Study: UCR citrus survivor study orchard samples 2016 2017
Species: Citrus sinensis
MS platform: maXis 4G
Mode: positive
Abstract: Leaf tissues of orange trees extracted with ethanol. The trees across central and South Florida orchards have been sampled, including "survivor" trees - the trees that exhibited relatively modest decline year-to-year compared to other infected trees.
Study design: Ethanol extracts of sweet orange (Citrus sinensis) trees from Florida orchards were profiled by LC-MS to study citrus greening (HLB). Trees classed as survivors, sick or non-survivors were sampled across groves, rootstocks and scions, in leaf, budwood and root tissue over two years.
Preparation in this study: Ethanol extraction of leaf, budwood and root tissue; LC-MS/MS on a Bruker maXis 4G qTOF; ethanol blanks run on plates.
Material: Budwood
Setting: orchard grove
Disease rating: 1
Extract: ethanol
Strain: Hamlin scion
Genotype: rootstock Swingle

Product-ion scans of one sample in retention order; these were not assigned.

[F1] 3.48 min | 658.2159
Dominant (> 40 %):
485.1836	635.2028
Intermediate (10–40 %):
337.1092	389.1559	427.1775	467.1720	486.1833	636.2013	636.2374	637.2172

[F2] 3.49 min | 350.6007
Dominant (> 40 %):
315.0828
Intermediate (10–40 %):
161.0100	203.0253	263.0561	272.0615	281.0674	316.0847	324.0858	325.1100
Minor (≤ 10 %):
221.0348

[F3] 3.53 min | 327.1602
Dominant (> 40 %):
327.1623
Intermediate (10–40 %):
201.0554	203.0357	239.0718	271.1001	285.1138	297.1160
Minor (≤ 10 %):
169.0974	183.0810	325.1003

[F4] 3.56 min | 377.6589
Dominant (> 40 %):
377.6578
Intermediate (10–40 %):
368.6538
Minor (≤ 10 %):
193.0809	204.0674	331.1459	355.6599	359.6526	360.1493	362.6523	369.1624

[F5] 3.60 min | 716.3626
Dominant (> 40 %):
716.3617
Intermediate (10–40 %):
698.3397
Minor (≤ 10 %):
177.0527	195.1135	272.1248	357.2143	482.2596	688.3724	699.3583	714.3874

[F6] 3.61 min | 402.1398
Dominant (> 40 %):
105.0352	269.0856	350.1133
Intermediate (10–40 %):
145.1028	226.0678	278.0876	298.0867	320.1029	331.0572	351.1230

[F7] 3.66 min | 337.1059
Dominant (> 40 %):
337.1042
Intermediate (10–40 %):
229.0795	294.9107	312.9306
Minor (≤ 10 %):
107.0872	285.0953	300.9597	306.1581	317.9332	335.1886

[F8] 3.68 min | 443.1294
Dominant (> 40 %):
362.1053	391.1060
Intermediate (10–40 %):
150.0644	259.0526	289.0715	295.0767	304.0804	324.0916	347.0967	353.1033

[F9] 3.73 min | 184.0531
Dominant (> 40 %):
159.9705
Intermediate (10–40 %):
97.9621	113.9627	141.9594	152.0358	161.0350	166.8482	170.0397	179.0463	182.0481

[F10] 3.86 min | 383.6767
Dominant (> 40 %):
383.6785
Minor (≤ 10 %):
313.1418	327.1419	355.6892	368.6736	369.6764	371.1123	374.6728	375.1775	376.6873

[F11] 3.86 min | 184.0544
Dominant (> 40 %):
159.9699	161.0342	179.0495
Intermediate (10–40 %):
96.9979	133.0235	142.9854	156.0607	156.1448	170.0409	182.0502

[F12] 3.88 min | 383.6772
Dominant (> 40 %):
383.6767
Intermediate (10–40 %):
374.6728
Minor (≤ 10 %):
298.1303	313.1389	360.6743	368.6731	369.1696	369.6812	370.1856	375.1739

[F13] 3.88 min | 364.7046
Dominant (> 40 %):
86.0967
Intermediate (10–40 %):
339.1675
Minor (≤ 10 %):
136.0778	137.0815	173.1321	249.1637	309.0392	316.6796	324.0683	332.6764

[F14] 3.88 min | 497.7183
Dominant (> 40 %):
383.6783	384.1784
Intermediate (10–40 %):
384.6793
Minor (≤ 10 %):
218.1046	233.1083	267.0384	267.0944	300.0559	374.6681	377.1432

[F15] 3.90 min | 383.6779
Dominant (> 40 %):
383.6776
Intermediate (10–40 %):
374.6721
Minor (≤ 10 %):
321.1532	360.6727	368.6713	369.1727	369.6803	375.1789	375.6704	376.6795

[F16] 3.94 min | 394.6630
Dominant (> 40 %):
270.1360	279.1428
Intermediate (10–40 %):
192.0889	215.1031	222.1020	240.1106	251.1121	257.1508	349.0574	383.1575

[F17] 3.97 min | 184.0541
Dominant (> 40 %):
142.9871	159.9699	170.0424
Intermediate (10–40 %):
97.9693	113.9633	161.0393	163.1149	173.0452	179.0461	182.0519

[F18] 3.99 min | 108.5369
Dominant (> 40 %):
87.0049	95.0111	96.0103

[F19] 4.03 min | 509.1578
Dominant (> 40 %):
251.0718	281.0814
Intermediate (10–40 %):
269.0831	282.0852	299.0869
Minor (≤ 10 %):
283.0825	300.0904	394.4060	403.1039	491.1425

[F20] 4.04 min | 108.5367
Dominant (> 40 %):
87.0030	96.0095
Intermediate (10–40 %):
88.0234
Minor (≤ 10 %):
87.1090

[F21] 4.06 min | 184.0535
Dominant (> 40 %):
159.9709	170.0432
Intermediate (10–40 %):
156.1446	156.9805	157.0603	163.0686	170.9538	175.0507	179.0476	182.0466

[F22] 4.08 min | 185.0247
Dominant (> 40 %):
170.0417
Intermediate (10–40 %):
133.9801	142.9875	152.0331	162.0546	173.0434	174.9851	178.9821	179.0210	181.9552

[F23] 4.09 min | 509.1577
Dominant (> 40 %):
281.0791
Intermediate (10–40 %):
251.0739	259.0973	279.1574	282.0849	299.0921	329.0463	406.0988	440.2455	507.2179

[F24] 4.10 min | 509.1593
Dominant (> 40 %):
281.0788
Intermediate (10–40 %):
229.0948	251.0702	269.0855	282.0788	299.0903
Minor (≤ 10 %):
177.0419	300.0979	465.2375	507.2161

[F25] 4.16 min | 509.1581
Dominant (> 40 %):
281.0791
Intermediate (10–40 %):
251.0702	259.0988	269.0791	282.0846	299.0933
Minor (≤ 10 %):
193.0428	240.0995	368.9037	474.7372

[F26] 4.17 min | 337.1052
Dominant (> 40 %):
337.1043
Intermediate (10–40 %):
294.9211	312.9238
Minor (≤ 10 %):
231.0452	268.0772	282.0954	291.8942	304.9505	306.9466	333.2518

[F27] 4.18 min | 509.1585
Dominant (> 40 %):
251.0667	281.0810
Intermediate (10–40 %):
252.0821	267.1052	282.0818	299.0916	300.0959	386.1203	506.6631
Minor (≤ 10 %):
269.0822

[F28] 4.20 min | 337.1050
Dominant (> 40 %):
337.1055
Intermediate (10–40 %):
195.0519	276.9083
Minor (≤ 10 %):
166.0841	259.0645	272.1102	286.8913	298.0008	306.1106	312.9253

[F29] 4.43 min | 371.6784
Dominant (> 40 %):
371.6784
Intermediate (10–40 %):
349.6632
Minor (≤ 10 %):
287.1313	326.6564	327.1618	328.1598	340.6597	350.1676	362.6707	363.6760

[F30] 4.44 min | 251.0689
Dominant (> 40 %):
251.0705
Intermediate (10–40 %):
106.9661	134.9433	161.9571	184.9827	194.9121	195.0750	240.0529	248.0037	249.2558
